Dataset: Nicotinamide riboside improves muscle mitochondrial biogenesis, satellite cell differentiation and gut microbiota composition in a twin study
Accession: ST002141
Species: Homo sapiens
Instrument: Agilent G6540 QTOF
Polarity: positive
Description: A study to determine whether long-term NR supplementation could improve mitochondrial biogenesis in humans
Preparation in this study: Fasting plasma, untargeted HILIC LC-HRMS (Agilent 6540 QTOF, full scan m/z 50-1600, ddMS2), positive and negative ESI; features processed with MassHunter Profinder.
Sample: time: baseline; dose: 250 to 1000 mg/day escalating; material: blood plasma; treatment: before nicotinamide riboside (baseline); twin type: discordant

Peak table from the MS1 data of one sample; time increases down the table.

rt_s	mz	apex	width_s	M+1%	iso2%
231	428.383	6.6e2	17	-	-
231	251.154	4.7e2	6	-	-
231	98.919	4.6e2	21	-	-
231	319.283	4.1e2	15	-	-
231	96.922	7.8e2	22	-	-
231	213.198	6.4e2	4	-	-
231	195.150	5.9e2	8	-	-
231	234.222	4.3e2	10	-	-
231	125.089	4.0e2	10	-	-
232	600.468	1.0e3	51	-	-
233	175.108	2.1e3	6	-	-
233	512.416	1.9e3	48	-	-
233	464.191	1.1e3	6	-	-
233	203.065	9.7e2	7	-	-
233	158.154	6.8e2	12	-	-
233	139.049	5.2e2	5	-	-
233	289.294	5.8e2	15	-	-
233	166.084	5.0e2	6	-	-
233	440.380	4.3e2	11	-	-
233	280.240	3.7e2	6	-	-
234	380.337	1.7e3	70	-	-
234	227.155	6.3e2	4	-	-
234	145.985	4.7e2	16	-	-
235	528.428	5.3e2	5	-	-
235	422.347	5.1e2	21	-	-
235	209.141	4.9e2	6	-	-
235	145.076	4.8e2	9	-	-
235	266.150	4.2e2	10	-	-
235	316.322	8.0e2	23	-	-
235	391.342	6.7e2	22	-	-
235	351.329	6.6e2	29	-	-
235	111.091	6.0e2	15	-	-
235	396.354	5.5e2	10	-	-
235	402.099	4.1e2	7	-	-
236	439.382	1.5e3	53	-	-
236	212.145	1.1e3	13	-	-
236	157.170	5.0e2	12	-	-
236	428.386	5.7e2	8	-	-
236	325.202	4.7e2	6	-	-
236	356.077	4.4e2	7	-	-
236	174.125	4.3e2	4	-	-
236	155.119	3.7e2	6	-	-
237	540.447	1.6e3	59	-	-
237	141.066	7.9e2	3	-	-
237	213.144	4.8e2	18	-	-
237	385.350	4.5e2	13	-	-
238	288.290	1.9e3	22	-	-
238	628.499	6.8e2	45	-	-
238	133.075	6.0e2	4	-	-
238	162.127	5.7e2	10	-	-
238	311.314	1.0e3	8	-	-
238	285.298	8.1e2	5	-	-
238	707.497	4.5e2	6	-	-
239	468.389	2.2e3	59	31	-
239	358.093	6.8e2	5	-	-
239	59.060	5.0e2	5	-	-
239	672.526	4.8e2	46	-	-
239	453.344	4.6e2	7	-	-
239	280.237	4.1e2	6	-	-
239	226.160	1.3e3	21	-	-
239	237.233	9.2e2	3	-	-
239	453.398	9.0e2	29	-	-
239	199.129	8.8e2	15	-	-
239	226.182	7.9e2	6	-	-
239	497.424	7.2e2	43	-	-
239	381.341	7.0e2	12	-	-
239	398.372	4.8e2	6	-	-
240	227.175	1.2e3	20	-	-
240	109.076	6.9e2	4	-	-
240	557.446	5.5e2	30	-	-
240	256.175	4.2e2	19	-	-
241	171.149	5.3e2	13	-	-
241	484.411	4.0e2	5	-	-
241	157.132	8.0e2	7	-	-
241	322.284	7.5e2	16	-	-
241	158.068	4.0e2	10	-	-
242	266.223	8.9e2	16	-	-
242	193.144	7.7e2	16	-	-
242	251.185	5.7e2	12	-	-
242	601.471	4.9e2	16	-	-
242	114.091	4.4e2	13	-	-
242	150.126	3.9e2	12	-	-
244	527.435	1.0e3	26	-	-
244	273.122	7.0e2	3	-	-
244	496.338	4.9e2	4	-	-
244	181.170	4.2e2	24	-	-
244	206.190	4.2e2	4	-	-
244	497.419	8.0e2	5	-	-
244	378.323	6.6e2	17	-	-
245	203.066	4.5e2	3	-	-
245	223.155	3.9e2	6	-	-
246	168.121	6.5e2	25	-	-
246	141.068	4.9e2	5	-	-
246	280.236	4.1e2	9	-	-
246	454.377	4.7e2	5	-	-
247	179.005	8.9e2	5	-	-
247	289.293	6.2e2	9	-	-
247	333.297	5.9e2	7	-	-
247	234.221	4.9e2	13	-	-
247	126.110	4.4e2	6	-	-
247	143.118	1.2e3	17	-	-
247	242.222	9.5e2	9	-	-
247	89.059	4.9e2	8	-	-
248	469.394	6.8e2	16	-	-
248	615.486	6.3e2	2	-	-
249	192.139	2.0e3	49	-	-
249	257.221	6.2e2	18	-	-
249	223.155	5.8e2	18	-	-
249	195.186	5.4e2	18	-	-
249	341.130	3.9e2	4	-	-
249	152.070	1.1e3	4	-	-
249	337.143	6.4e2	7	-	-
249	224.129	5.5e2	15	-	-
249	428.382	4.9e2	8	-	-
249	243.215	3.9e2	7	-	-
249	223.216	3.8e2	7	-	-
250	146.092	8.7e2	4	-	-
250	565.567	6.0e2	21	-	-
250	364.307	3.7e2	8	-	-
250	175.071	1.2e3	4	-	-
250	679.511	1.0e3	15	-	-
250	168.123	8.9e2	13	-	-
250	155.117	5.2e2	7	-	-
250	203.064	4.7e2	11	-	-
250	211.144	4.6e2	5	-	-
251	384.347	1.2e3	16	-	-
251	208.135	6.9e2	4	-	-
251	453.395	6.8e2	6	-	-
251	139.050	4.4e2	6	-	-
251	251.155	4.3e2	4	-	-
252	272.234	7.9e2	10	-	-
252	243.135	6.6e2	11	-	-
252	496.341	5.2e2	7	-	-
252	175.143	4.5e2	7	-	-
252	680.514	4.6e2	14	-	-
252	111.091	4.2e2	12	-	-
252	90.935	4.1e2	13	-	-
252	309.296	3.9e2	12	-	-
253	84.081	1.6e3	4	-	-
253	213.196	6.2e2	2	-	-
253	557.448	4.6e2	27	-	-
253	198.160	4.2e2	6	-	-
253	392.246	3.9e2	9	-	-
253	244.191	1.5e3	8	-	-
253	336.315	1.0e3	12	-	-
253	174.124	6.7e2	18	-	-
253	408.177	6.2e2	4	-	-
253	402.095	5.7e2	16	-	-
254	149.060	1.4e3	4	-	-
254	246.108	1.1e3	5	-	-
254	103.054	9.8e2	3	-	-
254	239.149	8.9e2	36	-	-
254	114.066	8.2e2	4	-	-
254	312.157	7.2e2	5	-	-
254	828.534	6.7e2	5	-	-
254	210.160	5.8e2	20	-	-
254	226.023	5.7e2	4	-	-
254	538.535	4.9e2	11	-	-
254	145.100	4.8e2	9	-	-
254	251.185	4.6e2	13	-	-
254	358.095	4.6e2	10	-	-
255	131.049	1.8e3	4	-	-
255	175.108	1.0e3	27	-	-
255	210.050	8.7e2	4	-	-
255	312.229	6.2e2	4	-	-
255	381.342	6.0e2	12	-	-
255	197.125	4.8e2	10	-	-
255	344.227	4.0e2	2	-	-
255	139.123	1.5e3	37	-	-
255	227.169	8.3e2	4	-	-
255	237.233	6.6e2	9	-	-
255	396.360	4.5e2	16	-	-
256	351.330	6.7e2	13	-	-
256	350.110	4.8e2	6	-	-
256	392.291	4.7e2	6	-	-
256	153.100	4.7e2	7	-	-
256	141.102	4.4e2	13	-	-
257	139.050	4.6e2	4	-	-
257	300.204	4.0e2	4	-	-
257	213.193	4.0e2	5	-	-
257	129.102	1.3e3	12	-	-
257	208.132	7.7e2	6	-	-
257	453.397	6.0e2	23	-	-
257	111.091	5.1e2	3	-	-
257	354.336	4.8e2	10	-	-
257	280.237	3.9e2	5	-	-
258	266.107	7.6e2	6	-	-
258	226.182	6.6e2	8	-	-
258	251.153	6.5e2	5	-	-
258	364.143	4.9e2	10	-	-
258	295.215	4.7e2	15	-	-
258	257.225	4.3e2	7	-	-
258	109.075	7.0e2	6	-	-
258	483.178	6.7e2	2	-	-
258	171.148	5.2e2	6	-	-
259	337.143	1.9e3	6	35	-
259	794.549	9.3e2	4	54	-
259	172.097	7.2e2	6	-	-
259	257.223	6.1e2	16	-	-
259	243.208	5.4e2	14	-	-
259	372.346	4.5e2	6	-	-
259	440.384	4.3e2	23	-	-
259	319.284	3.8e2	7	-	-
259	128.071	3.7e2	2	-	-
259	688.520	3.7e2	16	-	-
260	378.325	6.0e2	20	-	-
260	312.155	5.5e2	7	-	-
260	281.196	4.2e2	5	-	-
260	346.130	4.0e2	3	-	-
260	202.119	2.1e3	6	12	-
260	359.124	1.1e3	15	-	-
260	180.050	7.4e2	2	-	-
260	469.436	7.0e2	6	-	-
260	446.134	5.2e2	6	-	-
260	283.175	4.5e2	11	-	-
261	688.168	8.3e2	3	-	-
261	281.113	5.1e2	3	-	-
261	225.124	4.8e2	6	-	-
261	160.075	4.5e2	6	-	-
261	211.143	4.1e2	13	-	-
261	538.539	3.8e2	11	-	-
261	118.065	1.9e3	5	-	-
261	227.080	1.9e3	2	-	-
261	170.061	1.2e3	3	-	-
261	142.065	1.2e3	3	-	-
261	117.059	1.1e3	3	-	-
261	249.135	1.0e3	4	-	-
261	375.098	9.8e2	5	-	-
261	115.055	9.5e2	5	-	-
261	410.189	8.7e2	3	-	-
261	145.080	6.6e2	4	-	-
261	541.235	5.8e2	4	-	-
261	136.076	4.9e2	3	-	-
261	473.132	4.6e2	4	-	-
262	130.065	2.2e3	4	15	-
262	192.066	2.0e3	4	-	-
262	212.144	1.0e3	26	-	-
262	265.034	9.5e2	4	-	-
262	428.386	7.0e2	5	-	-
262	408.183	5.3e2	10	-	-
262	213.143	4.8e2	4	-	-
262	867.542	4.6e2	2	73	-
263	115.087	1.3e3	4	-	-
263	59.060	6.9e2	16	-	-
263	170.128	5.9e2	23	-	-
263	150.110	5.1e2	5	-	-
263	145.985	6.9e2	12	-	-
263	659.512	4.2e2	9	-	-
264	72.081	1.5e3	2	-	-
264	180.048	4.9e2	6	-	-
264	173.079	4.4e2	4	-	-
264	114.056	1.3e3	28	-	-
264	322.285	5.6e2	17	-	-
264	272.233	5.6e2	10	-	-
264	90.935	5.6e2	12	-	-
264	380.256	4.6e2	7	-	-
264	169.133	4.5e2	16	-	-
265	208.136	4.9e2	4	-	-
266	256.176	5.4e2	9	-	-
266	126.108	4.2e2	4	-	-
266	111.091	3.7e2	7	-	-
266	141.102	5.2e2	15	-	-
266	416.145	4.5e2	6	-	-
266	309.296	4.1e2	7	-	-
267	105.953	1.1e3	20	-	-
267	600.467	9.5e2	19	-	-
267	702.537	6.1e2	59	-	-
267	282.277	4.4e2	14	-	-
268	391.284	1.4e3	36	-	-
268	382.379	9.6e2	10	-	-
268	251.183	5.0e2	6	-	-
268	440.379	3.8e2	5	-	-
268	122.054	7.2e2	29	-	-
268	392.289	6.7e2	12	-	-
268	435.321	5.4e2	19	-	-
268	111.055	4.6e2	15	-	-
268	150.114	4.3e2	5	-	-
269	285.297	5.1e2	23	-	-
269	263.140	9.3e2	5	-	-
269	312.324	7.3e2	6	-	-
269	430.163	5.8e2	23	-	-
269	262.252	4.2e2	15	-	-
270	226.158	9.2e2	7	-	-
270	658.511	6.9e2	7	-	-
270	208.133	6.2e2	10	-	-
270	102.091	5.8e2	2	-	-
270	300.204	4.9e2	11	-	-
270	96.922	4.5e2	13	-	-
271	202.118	1.5e3	4	-	-
271	197.128	8.5e2	4	-	-
271	146.080	6.5e2	5	-	-
271	585.474	5.1e2	5	-	-
271	227.174	1.1e3	12	-	-
271	497.427	5.1e2	7	-	-
272	409.373	5.7e2	10	-	-
272	199.129	5.6e2	4	-	-
272	180.049	7.6e2	13	-	-
272	428.337	7.2e2	13	-	-
272	469.435	5.5e2	5	-	-
272	429.341	4.4e2	6	-	-
272	688.518	4.3e2	16	-	-
272	225.129	4.1e2	18	-	-
273	644.400	1.2e3	2	-	-
273	794.548	8.9e2	4	58	-
273	222.113	6.6e2	27	-	-
273	234.222	6.0e2	4	-	-
273	174.123	5.9e2	16	-	-
273	176.066	5.2e2	2	-	-
273	272.231	4.5e2	4	-	-
273	153.101	4.3e2	4	-	-
273	364.143	4.2e2	7	-	-
273	141.066	3.8e2	6	-	-
274	375.097	4.7e2	4	-	-
274	424.200	4.5e2	3	-	-
274	312.158	4.3e2	7	-	-
274	198.159	3.8e2	6	-	-
274	394.164	5.6e2	19	-	-
274	237.232	4.9e2	10	-	-
275	276.196	8.1e2	14	-	-
275	428.342	5.1e2	8	-	-
275	162.123	4.6e2	8	-	-
275	378.319	4.4e2	5	-	-
275	644.495	6.0e2	19	-	-
275	251.185	5.6e2	16	-	-
275	295.212	4.5e2	16	-	-
275	365.344	4.5e2	14	-	-
275	107.071	4.2e2	3	-	-
275	127.086	3.7e2	9	-	-
276	308.153	5.7e2	4	-	-
276	615.481	4.4e2	4	-	-
276	358.091	4.3e2	6	-	-
276	408.331	4.2e2	5	-	-
276	356.077	4.0e2	14	-	-
277	382.379	8.8e2	8	-	-
277	142.097	7.4e2	10	-	-
277	272.235	6.9e2	6	-	-
277	210.162	5.4e2	16	-	-
277	176.141	4.7e2	6	-	-
277	104.071	4.5e2	6	-	-
277	391.345	4.3e2	5	-	-
277	425.367	8.0e2	9	-	-
277	241.155	7.1e2	11	-	-
277	316.322	6.2e2	7	-	-
277	289.292	4.4e2	7	-	-
277	266.172	4.3e2	5	-	-
278	224.128	1.5e3	12	-	-
278	408.178	5.9e2	17	-	-
278	130.050	5.2e2	4	-	-
278	243.135	4.8e2	12	-	-
278	167.154	4.7e2	4	-	-
278	128.082	3.9e2	5	-	-
278	175.143	3.8e2	4	-	-
279	428.335	4.6e2	4	-	-
279	708.498	4.0e2	4	-	-
279	158.067	1.2e3	13	-	-
279	311.314	7.7e2	3	-	-
279	180.048	5.7e2	6	-	-
279	351.328	4.6e2	4	-	-
280	283.175	4.3e2	9	-	-
280	381.340	4.2e2	18	-	-
280	90.934	3.9e2	4	-	-
280	333.301	3.7e2	4	-	-
280	336.314	7.7e2	9	-	-
280	923.005	5.3e2	4	-	-
280	265.117	3.8e2	16	-	-
281	80.947	8.3e2	10	-	-
281	557.441	5.1e2	4	-	-
282	1008.803	1.3e3	9	-	-
282	385.290	5.7e2	6	-	-
282	1485.724	4.4e2	7	-	-
282	1553.199	4.3e2	6	-	-
283	1451.721	8.8e2	7	-	-
283	1552.705	7.8e2	7	-	-
283	487.358	7.7e2	6	-	-
283	772.849	7.5e2	3	-	-
283	1417.234	5.2e2	7	-	-
283	54.923	5.0e2	6	-	-
283	1145.783	4.4e2	6	-	-
283	443.333	1.1e3	9	-	-
283	1044.802	4.4e2	9	-	-
284	304.101	1.4e3	4	-	-
284	443.331	1.2e3	9	-	-
284	872.831	8.5e2	8	-	-
284	975.814	8.4e2	10	-	-
284	531.383	6.0e2	2	-	-
284	65.606	4.8e2	4	-	-
284	736.854	4.2e2	7	-	-
285	429.318	7.1e2	7	-	-
285	517.370	5.1e2	7	-	-
285	413.325	4.8e2	10	-	-
285	89.477	3.9e2	5	-	-
285	65.019	1.1e3	10	-	-
285	1416.728	1.1e3	7	-	-
285	457.349	7.1e2	9	-	-
285	1417.210	5.8e2	5	-	-
285	941.320	5.0e2	6	-	-
285	473.342	4.7e2	6	-	-
285	413.319	4.3e2	9	-	-
285	1520.698	4.2e2	6	-	-
285	1077.798	3.8e2	7	-	-
